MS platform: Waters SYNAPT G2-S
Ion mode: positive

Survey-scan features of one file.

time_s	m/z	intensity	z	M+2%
116	340.932	3.8e2	-	-
116	508.864	3.2e2	-	-
116	344.896	2.9e2	-	-
116	388.846	2.5e2	-	-
116	342.909	2.5e2	-	-
117	328.888	5.4e2	-	-
117	354.858	3.8e2	-	-
117	208.970	3.1e2	-	-
117	420.873	3.1e2	-	-
117	612.765	2.8e2	-	-
117	440.869	2.3e2	-	-
118	274.930	5.3e2	-	-
118	243.947	4.0e2	-	-
118	525.844	3.5e2	-	-
118	329.926	3.4e2	-	-
118	367.888	3.4e2	-	-
118	500.844	3.3e2	-	-
118	174.945	2.5e2	-	-
118	402.895	1.6e2	-	-
119	328.876	5.2e2	-	-
119	396.268	4.3e2	-	-
119	380.897	3.6e2	-	-
119	404.873	3.1e2	-	-
119	286.925	3.1e2	-	-
119	368.884	2.4e2	-	-
119	499.836	2.3e2	-	-
120	302.925	4.6e2	-	-
120	398.899	4.6e2	-	-
120	220.941	4.5e2	-	-
120	378.902	4.0e2	-	-
120	378.924	3.7e2	-	-
120	406.901	3.4e2	-	-
120	384.929	3.3e2	-	-
120	265.932	2.7e2	-	-
120	200.975	2.4e2	-	-
120	112.956	2.0e2	-	-
121	364.876	4.7e2	-	-
121	296.953	4.3e2	-	-
121	290.076	3.6e2	-	-
121	492.816	3.1e2	-	-
121	379.194	2.9e2	-	-
121	112.967	2.3e2	-	-
121	421.832	2.2e2	-	-
121	318.954	2.0e2	-	-
122	452.846	4.4e2	-	-
122	432.849	4.0e2	-	-
122	356.879	3.9e2	-	-
122	170.097	3.5e2	-	-
122	410.890	3.2e2	-	-
122	292.901	2.8e2	-	-
122	414.839	2.8e2	-	-
122	378.917	2.5e2	-	-
122	328.945	2.3e2	-	-
122	272.950	2.1e2	-	-
124	364.885	5.9e2	-	-
124	516.842	4.8e2	-	-
124	434.858	4.4e2	-	-
124	448.883	4.3e2	-	-
124	274.934	4.0e2	-	-
124	552.796	3.5e2	-	-
124	171.992	3.3e2	-	-
124	339.889	3.3e2	-	-
124	266.884	3.0e2	-	-
124	353.904	2.8e2	-	-
124	242.950	2.4e2	-	-
124	212.933	1.8e2	-	-
125	327.932	5.3e2	-	-
125	273.093	4.6e2	-	-
125	416.861	4.4e2	-	-
125	366.880	3.9e2	-	-
125	292.931	3.7e2	-	-
125	145.030	3.5e2	-	-
125	454.896	3.0e2	-	-
125	163.995	2.2e2	-	-
125	672.738	2.1e2	-	-
125	172.019	1.8e2	-	-
126	252.944	4.9e2	-	-
126	422.881	4.9e2	-	-
126	272.938	4.5e2	-	-
126	219.925	4.0e2	-	-
126	311.938	2.5e2	-	-
126	546.848	2.2e2	-	-
126	317.085	2.1e2	-	-
126	406.874	2.0e2	-	-
127	430.868	5.2e2	-	-
127	194.117	4.6e2	-	-
127	240.953	4.0e2	-	-
127	322.913	3.8e2	-	-
127	213.955	2.6e2	-	-
127	286.893	2.6e2	-	-
127	319.932	2.3e2	-	-
127	400.892	1.7e2	-	-
128	251.914	4.7e2	-	-
128	256.937	4.0e2	-	-
128	286.958	4.0e2	-	-
128	252.958	3.6e2	-	-
128	344.895	3.4e2	-	-
128	295.906	2.9e2	-	-
128	577.809	2.8e2	-	-
128	198.000	2.2e2	-	-
128	198.986	1.9e2	-	-
129	244.948	4.6e2	-	-
129	447.864	4.5e2	-	-
129	354.855	4.3e2	-	-
129	395.878	4.1e2	-	-
129	226.951	3.5e2	-	-
129	512.812	3.0e2	-	-
129	250.927	2.9e2	-	-
129	456.867	2.9e2	-	-
129	572.790	2.8e2	-	-
129	281.984	2.5e2	-	-
129	177.008	2.5e2	-	-
129	117.935	2.2e2	-	-
129	276.893	2.2e2	-	-
130	484.815	3.9e2	-	-
130	406.839	3.1e2	-	-
130	390.944	1.9e2	-	-
131	355.926	4.1e2	-	-
131	372.909	3.9e2	-	-
131	126.972	3.2e2	-	-
131	410.861	2.9e2	-	-
131	221.939	2.9e2	-	-
131	176.485	2.8e2	-	-
131	514.820	2.7e2	-	-
131	455.856	2.2e2	-	-
131	340.877	2.0e2	-	-
132	448.879	5.5e2	-	-
132	205.909	4.8e2	-	-
132	552.794	3.9e2	-	-
132	266.882	3.9e2	-	-
132	372.882	3.8e2	-	-
132	240.927	3.3e2	-	-
132	182.989	3.2e2	-	-
132	178.959	2.6e2	-	-
133	188.907	5.8e2	-	-
133	439.870	5.2e2	-	-
133	432.846	4.5e2	-	-
133	361.883	4.4e2	-	-
133	316.895	4.3e2	-	-
133	284.926	4.3e2	-	-
133	454.850	3.5e2	-	-
133	500.834	2.9e2	-	-
133	212.930	2.6e2	-	-
133	118.981	2.5e2	-	-
133	250.976	2.0e2	-	-
134	329.928	4.9e2	-	-
134	388.912	4.9e2	-	-
134	255.935	4.7e2	-	-
134	136.062	4.2e2	-	-
134	279.908	4.0e2	-	-
134	538.860	3.3e2	-	-
134	290.075	3.1e2	-	-
134	186.966	2.4e2	-	-
134	163.000	2.0e2	-	-
134	262.942	1.8e2	-	-
135	212.965	5.4e2	-	-
135	214.917	4.8e2	-	-
135	329.883	3.2e2	-	-
135	146.031	2.5e2	-	-
135	339.934	2.4e2	-	-
135	463.845	1.8e2	-	-
136	346.934	3.9e2	-	-
136	452.839	3.7e2	-	-
136	514.877	3.6e2	-	-
136	353.850	3.0e2	-	-
136	142.966	3.0e2	-	-
136	515.848	2.4e2	-	-
136	219.427	2.0e2	-	-
137	208.915	5.0e2	-	-
137	304.918	4.9e2	-	-
137	500.842	4.1e2	-	-
137	372.890	3.7e2	-	-
137	265.973	3.5e2	-	-
137	220.935	3.2e2	-	-
137	167.976	2.7e2	-	-
137	242.947	2.4e2	-	-
138	214.925	5.4e2	-	-
138	256.922	5.2e2	-	-
138	342.901	4.4e2	-	-
138	310.919	3.7e2	-	-
138	138.976	3.1e2	-	-
138	104.018	2.9e2	-	-
138	294.918	2.8e2	-	-
138	356.938	2.7e2	-	-
138	432.864	2.4e2	-	-
138	265.931	2.4e2	-	-
139	424.848	4.2e2	-	-
139	238.983	3.6e2	-	-
139	361.894	3.1e2	-	-
139	271.913	2.8e2	-	-
139	258.925	2.6e2	-	-
139	423.221	2.5e2	-	-
139	162.949	2.3e2	-	-
140	272.940	5.6e2	-	-
140	305.905	5.3e2	-	-
140	158.962	3.6e2	-	-
140	160.007	3.5e2	-	-
140	398.896	3.2e2	-	-
140	280.950	2.6e2	-	-
141	251.912	3.3e2	-	-
141	512.811	3.2e2	-	-
141	278.919	3.0e2	-	-
141	404.880	2.7e2	-	-
141	360.860	2.6e2	-	-
141	364.889	2.5e2	-	-
141	552.786	2.4e2	-	-
141	348.933	2.3e2	-	-
141	328.926	2.3e2	-	-
142	255.937	3.3e2	-	-
142	228.970	3.1e2	-	-
142	353.852	3.0e2	-	-
142	286.890	2.7e2	-	-
142	346.936	2.7e2	-	-
144	114.971	2.4e2	-	-
144	112.956	2.3e2	-	-
144	454.853	2.1e2	-	-
144	467.245	2.0e2	-	-
145	259.964	5.7e2	-	-
145	182.985	5.1e2	-	-
145	552.799	4.3e2	-	-
145	384.926	4.3e2	-	-
145	346.906	4.1e2	-	-
145	250.924	4.1e2	-	-
145	300.921	3.9e2	-	-
145	272.886	3.3e2	-	-
145	324.882	3.1e2	-	-
145	228.935	2.3e2	-	-
145	352.870	2.2e2	-	-
145	243.437	2.0e2	-	-
145	444.910	1.9e2	-	-
146	352.908	4.3e2	-	-
146	428.899	4.0e2	-	-
146	330.932	3.0e2	-	-
146	270.918	2.7e2	-	-
146	121.008	2.5e2	-	-
146	318.865	2.5e2	-	-
146	328.940	2.4e2	-	-
146	336.935	2.3e2	-	-
147	168.966	5.1e2	-	-
147	250.910	5.0e2	-	-
147	434.847	5.0e2	-	-
147	256.918	3.9e2	-	-
147	432.852	3.3e2	-	-
147	213.955	3.3e2	-	-
147	158.970	3.0e2	-	-
147	432.871	2.7e2	-	-
147	199.181	2.7e2	-	-
147	148.948	2.4e2	-	-
147	320.927	2.3e2	-	-
147	516.838	2.2e2	-	-
148	310.921	4.7e2	-	-
148	252.943	4.5e2	-	-
148	269.957	3.5e2	-	-
148	252.957	2.5e2	-	-
148	296.912	2.5e2	-	-
148	363.863	2.4e2	-	-
148	318.916	2.3e2	-	-
148	594.833	1.7e2	-	-
149	452.843	5.6e2	-	-
149	362.903	3.6e2	-	-
149	228.924	3.4e2	-	-
149	249.415	3.1e2	-	-
149	374.880	2.9e2	-	-
149	208.970	2.5e2	-	-
149	339.888	2.4e2	-	-
149	258.952	2.3e2	-	-
149	410.861	2.0e2	-	-
149	114.013	1.7e2	-	-
150	546.848	4.0e2	-	-
150	214.914	3.3e2	-	-
150	508.862	3.2e2	-	-
150	191.990	2.9e2	-	-
150	470.854	2.9e2	-	-
150	266.916	2.7e2	-	-
150	172.020	2.4e2	-	-
150	586.841	2.2e2	-	-
150	487.831	2.2e2	-	-
151	122.019	4.8e2	-	-
151	251.915	3.8e2	-	-
151	195.969	3.5e2	-	-
151	552.791	3.5e2	-	-
151	396.884	3.1e2	-	-
151	248.934	3.0e2	-	-
151	374.876	2.9e2	-	-
151	635.769	2.8e2	-	-
151	235.938	2.8e2	-	-
151	474.816	2.6e2	-	-
151	464.845	2.5e2	-	-
151	212.933	2.3e2	-	-
151	492.842	2.2e2	-	-
152	346.903	4.6e2	-	-
152	328.876	4.5e2	-	-
152	197.469	4.5e2	-	-
152	201.002	4.3e2	-	-
152	416.865	4.3e2	-	-
152	354.857	4.0e2	-	-
152	365.867	3.8e2	-	-
152	411.929	3.4e2	-	-
152	279.911	3.1e2	-	-
152	516.850	2.4e2	-	-
152	182.989	2.4e2	-	-
152	163.996	2.1e2	-	-
152	100.957	1.9e2	-	-
153	344.902	6.0e2	-	-
153	352.909	4.3e2	-	-
153	283.886	3.4e2	-	-
153	329.881	2.7e2	-	-
154	462.840	5.8e2	-	-
154	296.916	4.9e2	-	-
154	284.924	4.8e2	-	-
154	246.946	3.1e2	-	-
154	131.930	3.0e2	-	-
154	178.960	3.0e2	-	-
154	286.958	2.8e2	-	-
154	124.957	2.8e2	-	-
154	434.852	2.2e2	-	-
154	292.899	2.1e2	-	-
154	544.782	1.9e2	-	-
154	431.825	1.9e2	-	-
154	178.010	1.6e2	-	-
155	414.854	5.9e2	-	-
155	234.954	4.3e2	-	-
155	512.822	4.2e2	-	-
155	205.909	4.0e2	-	-
155	394.874	3.6e2	-	-
155	414.840	3.0e2	-	-
155	413.870	2.8e2	-	-
155	358.925	2.8e2	-	-
155	117.935	2.6e2	-	-
155	198.001	2.2e2	-	-
155	407.950	2.2e2	-	-
155	525.839	2.0e2	-	-
156	311.881	4.1e2	-	-
156	271.150	4.0e2	-	-
156	420.886	3.6e2	-	-
156	218.927	3.3e2	-	-
156	258.952	2.8e2	-	-
156	324.880	2.3e2	-	-
156	402.912	2.1e2	-	-
156	492.818	2.0e2	-	-
157	271.910	4.3e2	-	-
157	272.930	4.1e2	-	-
157	448.876	3.9e2	-	-
157	432.869	3.9e2	-	-
157	252.945	3.8e2	-	-
157	112.967	3.7e2	-	-
157	238.983	3.3e2	-	-
157	416.852	3.0e2	-	-
157	214.927	2.8e2	-	-
157	362.878	2.4e2	-	-
158	223.115	6.1e2	-	-
158	328.932	5.9e2	-	-
158	388.912	4.7e2	-	-
158	394.886	4.5e2	-	-
158	267.063	4.4e2	-	-
158	266.883	4.4e2	-	-
158	272.933	3.6e2	-	-
158	137.964	3.6e2	-	-
158	146.031	2.9e2	-	-
158	454.857	2.6e2	-	-
158	455.858	2.6e2	-	-
158	173.079	2.5e2	-	-
158	358.882	2.1e2	-	-
158	189.914	1.7e2	-	-
159	399.855	5.9e2	-	-
159	342.892	5.0e2	-	-
159	500.836	4.2e2	-	-
159	264.930	3.7e2	-	-
159	204.928	3.5e2	-	-
159	400.898	3.4e2	-	-
159	404.871	3.3e2	-	-
159	301.897	2.6e2	-	-
159	215.993	2.3e2	-	-
159	221.040	2.3e2	-	-
159	416.846	2.3e2	-	-
159	335.168	2.1e2	-	-
159	280.097	2.0e2	-	-
159	429.870	1.9e2	-	-
160	243.948	3.5e2	-	-
160	296.903	2.8e2	-	-
160	420.866	2.1e2	-	-
160	109.969	1.9e2	-	-
160	222.997	1.7e2	-	-
161	327.930	5.6e2	-	-
161	220.942	4.7e2	-	-
161	346.927	3.7e2	-	-
161	279.904	3.5e2	-	-
161	295.059	3.2e2	-	-
161	372.883	3.1e2	-	-
161	276.922	3.1e2	-	-
161	361.904	2.8e2	-	-
161	278.917	2.8e2	-	-
161	236.940	2.5e2	-	-
161	508.857	2.5e2	-	-
161	213.956	2.5e2	-	-
161	318.863	2.2e2	-	-
161	336.908	2.2e2	-	-
162	219.925	4.5e2	-	-
162	295.908	4.0e2	-	-
162	302.930	3.9e2	-	-
